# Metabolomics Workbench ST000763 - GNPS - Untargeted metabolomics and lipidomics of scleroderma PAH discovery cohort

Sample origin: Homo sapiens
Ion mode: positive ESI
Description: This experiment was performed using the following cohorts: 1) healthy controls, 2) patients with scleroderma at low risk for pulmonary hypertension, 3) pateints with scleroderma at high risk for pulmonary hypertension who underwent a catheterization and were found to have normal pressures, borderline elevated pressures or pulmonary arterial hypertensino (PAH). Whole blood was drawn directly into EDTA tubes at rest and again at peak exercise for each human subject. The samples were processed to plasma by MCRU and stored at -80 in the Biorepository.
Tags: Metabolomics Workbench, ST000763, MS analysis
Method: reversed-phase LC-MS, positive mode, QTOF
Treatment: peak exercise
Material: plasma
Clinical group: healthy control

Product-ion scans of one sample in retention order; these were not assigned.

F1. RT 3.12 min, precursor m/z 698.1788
strong (>30%): 638.156 698.178
medium (5-30%): 594.172 656.180 594.143 521.149
weak (<5%): 638.328 521.125 352.305 579.116 552.153 582.232

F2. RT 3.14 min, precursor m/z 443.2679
strong (>30%): 323.226 309.210
medium (5-30%): 383.249
weak (<5%): 341.237

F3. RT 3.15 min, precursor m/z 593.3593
strong (>30%): 593.364
medium (5-30%): 363.171 419.236 475.298 307.108 576.468 558.455 251.046
weak (<5%): 540.459 575.467 280.235 279.237 576.348 343.220 512.440 279.221 339.241 575.335 520.291 473.772 389.343 367.287 475.339 416.363 187.144

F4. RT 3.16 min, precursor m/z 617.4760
strong (>30%): 617.475
medium (5-30%): 558.163 337.234
weak (<5%): 499.143 615.517 599.448 281.245 557.163 498.144 499.162 319.219 339.248 484.134

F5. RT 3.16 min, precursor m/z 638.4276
strong (>30%): 638.421
medium (5-30%): 59.062 621.307 593.362
weak (<5%): 582.247 593.335 582.230 363.169 603.510 578.308 526.175 603.484 582.279 565.232 526.204 294.208 438.251

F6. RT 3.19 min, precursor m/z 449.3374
strong (>30%): 367.282 449.340 59.062
medium (5-30%): 389.264 432.344
weak (<5%): 104.992 414.328 243.016 389.229

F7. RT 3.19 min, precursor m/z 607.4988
strong (>30%): 607.493 323.225

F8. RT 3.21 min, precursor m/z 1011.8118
strong (>30%): 1011.807 667.516
medium (5-30%): 727.536
weak (<5%): 309.208 951.709 951.762 401.256 635.506

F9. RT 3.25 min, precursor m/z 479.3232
strong (>30%): 479.326 88.113
medium (5-30%): 59.063 89.116 88.077
weak (<5%): 461.374 323.225 443.375 419.226 309.208 89.080 461.399

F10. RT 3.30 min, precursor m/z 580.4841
strong (>30%): 580.492
medium (5-30%): 100.113 562.492 545.484
weak (<5%): 524.373 88.113 113.096 184.073 520.307 451.361 545.387 563.471 562.408 219.174 563.567 527.480 563.436 461.369 544.474 563.331 563.507 463.379 578.637 544.496 481.413 563.283 520.246 461.236 83.087 119.087 445.381 527.451 281.247 563.355 190.158 479.397

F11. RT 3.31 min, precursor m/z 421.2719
strong (>30%): 421.273 169.027
medium (5-30%): 386.337 404.346 112.999 257.009
weak (<5%): 326.044 84.082 59.066 361.043 338.187 322.309 403.316 386.366 363.226 326.023 313.995

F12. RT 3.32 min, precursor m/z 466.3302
strong (>30%): 466.329
medium (5-30%): 406.226 449.335 449.117 223.119 421.266 74.098 406.274 100.113 169.025
weak (<5%): 112.999 431.092 425.335 365.222 131.067 449.390 421.286 88.114 349.247 191.066 84.085 75.100 225.064
